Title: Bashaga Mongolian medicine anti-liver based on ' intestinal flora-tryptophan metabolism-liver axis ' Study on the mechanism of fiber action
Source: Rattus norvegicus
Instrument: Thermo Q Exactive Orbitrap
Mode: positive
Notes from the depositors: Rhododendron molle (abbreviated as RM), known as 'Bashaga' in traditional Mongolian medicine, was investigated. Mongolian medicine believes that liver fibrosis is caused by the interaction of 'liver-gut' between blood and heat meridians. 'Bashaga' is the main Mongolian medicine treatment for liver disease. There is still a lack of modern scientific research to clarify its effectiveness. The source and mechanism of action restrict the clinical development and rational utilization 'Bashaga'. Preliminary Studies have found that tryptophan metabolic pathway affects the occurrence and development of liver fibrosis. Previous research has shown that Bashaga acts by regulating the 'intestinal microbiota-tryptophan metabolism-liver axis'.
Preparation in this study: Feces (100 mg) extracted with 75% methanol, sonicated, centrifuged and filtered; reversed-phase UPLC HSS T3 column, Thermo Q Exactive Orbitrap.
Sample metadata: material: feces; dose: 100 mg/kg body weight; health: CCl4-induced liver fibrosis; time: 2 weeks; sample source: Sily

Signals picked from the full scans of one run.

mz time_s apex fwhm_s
492.353 374 5.6e5 9
382.243 374 5.2e5 13
642.369 374 3.7e5 22
253.216 374 3.6e5 9
200.228 374 3.3e5 28
528.264 374 3.1e5 13
299.200 374 2.9e5 11
163.112 374 2.2e5 28
618.384 374 2.0e5 13
241.195 374 1.8e5 11
317.247 376 1.7e6 9
256.300 376 1.3e6 13
189.164 376 1.2e6 13
177.164 376 1.1e6 11
442.353 376 8.7e5 11
277.143 376 8.1e5 9
239.143 376 6.9e5 17
203.179 376 6.7e5 17
207.174 376 4.2e5 17
217.195 376 4.0e5 15
231.174 376 3.6e5 15
235.206 376 3.2e5 9
265.180 376 2.8e5 15
483.344 378 2.1e6 11
311.258 378 2.0e6 17
448.325 378 1.7e6 9
321.257 378 1.4e6 15
215.179 378 1.3e6 15
408.251 378 1.3e6 9
285.242 378 1.2e6 13
135.117 378 1.2e6 13
333.167 378 1.1e6 9
147.117 378 8.8e5 19
475.340 378 8.6e5 13
209.117 378 8.2e5 9
261.185 378 8.1e5 15
149.133 378 7.9e5 17
255.123 378 7.7e5 9
532.368 378 7.6e5 11
247.169 378 7.5e5 15
237.112 378 7.2e5 9
531.273 378 6.8e5 15
207.138 378 6.7e5 11
471.310 378 5.8e5 22
395.331 378 5.7e5 13
488.246 378 5.4e5 13
329.268 378 5.2e5 17
839.509 378 4.9e5 13
429.336 378 4.9e5 32
410.217 378 4.8e5 9
497.324 378 4.7e5 37
293.175 378 4.6e5 9
529.272 378 4.5e5 13
263.200 378 4.3e5 15
398.326 378 4.3e5 13
237.185 378 3.9e5 11
490.246 378 3.8e5 9
338.342 378 3.6e5 127
531.330 378 3.6e5 26
716.368 378 3.5e5 13
243.174 378 3.4e5 11
823.538 378 3.4e5 7
193.159 378 3.4e5 17
245.153 378 3.4e5 17
347.279 378 3.3e5 17
574.356 378 3.3e5 15
535.324 378 3.1e5 19
191.179 378 2.8e5 26
519.312 378 2.4e5 30
503.336 378 2.4e5 32
245.226 378 2.3e5 13
561.340 378 2.2e5 17
400.329 378 2.1e5 41
518.279 378 2.0e5 11
171.117 378 2.0e5 30
530.353 378 1.9e5 24
300.261 378 1.9e5 13
165.127 378 1.8e5 17
418.331 381 2.6e6 9
448.243 381 1.1e6 9
550.410 381 1.0e6 6
266.284 381 7.9e5 6
270.279 381 5.0e5 15
219.138 381 4.1e5 11
296.295 381 3.2e5 15
199.988 381 2.6e5 84
514.359 381 2.5e5 26
663.443 381 2.3e5 19
335.258 383 2.3e6 11
435.325 383 6.5e5 13
344.316 383 5.0e5 13
401.232 383 4.9e5 13
399.289 383 3.3e5 15
804.457 383 1.9e5 15
427.353 385 1.2e6 17
307.227 385 6.2e5 13
328.321 385 6.1e5 13
361.273 385 4.5e5 9
417.299 385 3.2e5 9
386.326 385 2.6e5 15
117.960 385 1.9e5 48
498.243 387 2.1e6 6
427.321 387 1.9e6 11
454.292 387 1.3e6 9
438.261 387 1.1e6 9
459.347 387 1.1e6 22
298.310 387 9.7e5 9
449.335 387 9.4e5 11
408.311 387 8.1e5 9
358.294 387 7.4e5 9
488.230 387 6.1e5 9
247.140 387 5.5e5 6
370.295 387 5.0e5 13
325.252 387 4.7e5 9
447.309 387 3.9e5 39
576.373 387 2.1e5 15
573.317 387 1.9e5 24
346.331 389 2.4e6 9
582.342 389 1.6e6 9
457.367 389 1.5e6 11
452.421 389 1.3e6 11
421.346 389 1.1e6 11
429.240 389 8.3e5 9
575.489 389 7.7e5 9
146.060 389 7.5e5 13
407.302 389 6.5e5 9
616.426 389 6.4e5 15
527.384 389 6.1e5 6
486.230 389 6.0e5 9
299.237 389 5.7e5 9
327.268 389 5.6e5 11
505.411 389 5.3e5 9
424.251 389 5.2e5 13
289.180 389 5.1e5 11
528.316 389 4.8e5 13
599.394 389 1.9e5 19
245.190 389 1.9e5 22
323.221 391 2.2e6 9
330.336 391 9.2e5 6
162.055 391 9.2e5 13
305.211 391 6.9e5 6
208.060 391 6.7e5 13
457.254 391 4.2e5 19
620.319 391 3.5e5 13
580.327 391 2.5e5 13
389.316 393 5.0e5 13
615.364 393 2.3e5 9
337.235 396 2.0e6 15
437.193 396 6.5e5 9
319.190 396 6.4e5 9
165.091 396 4.3e5 15
347.221 396 4.2e5 9
320.295 396 3.3e5 9
401.305 396 2.7e5 9
353.352 396 2.7e5 11
434.337 396 2.5e5 15
345.244 396 2.4e5 13
333.242 396 2.3e5 32
469.331 398 2.0e6 9
390.321 398 1.7e6 15
451.320 398 8.4e5 9
499.339 398 7.7e5 13
424.342 398 7.2e5 13
584.430 398 6.3e5 9
225.185 398 3.6e5 13
268.300 398 3.5e5 11
323.258 398 3.1e5 15
533.292 398 2.1e5 11
371.258 400 1.5e6 9
389.268 400 9.9e5 11
144.066 400 6.3e5 9
411.289 400 6.2e5 13
272.240 400 2.7e5 11
281.295 400 2.3e5 17
448.324 402 2.4e6 11
315.232 402 1.3e6 9
445.304 402 1.1e6 11
295.190 402 1.0e6 9
630.405 402 7.7e5 17
488.317 402 7.5e5 11
417.336 402 5.4e5 11
301.237 402 4.1e5 9
251.200 402 4.0e5 20
269.211 402 2.6e5 9
406.315 402 2.6e5 20
444.319 402 2.0e5 82
242.284 404 2.2e5 22
452.277 409 2.5e6 13
461.364 409 2.2e6 9
462.259 409 2.2e6 11
300.289 409 2.2e6 11
251.164 409 1.8e6 9
422.266 409 1.8e6 11
299.258 409 1.7e6 13
542.317 409 1.2e6 11
455.352 409 1.2e6 13
405.311 409 1.1e6 15
399.289 409 6.8e5 11
476.373 409 6.4e5 9
358.331 409 6.1e5 9
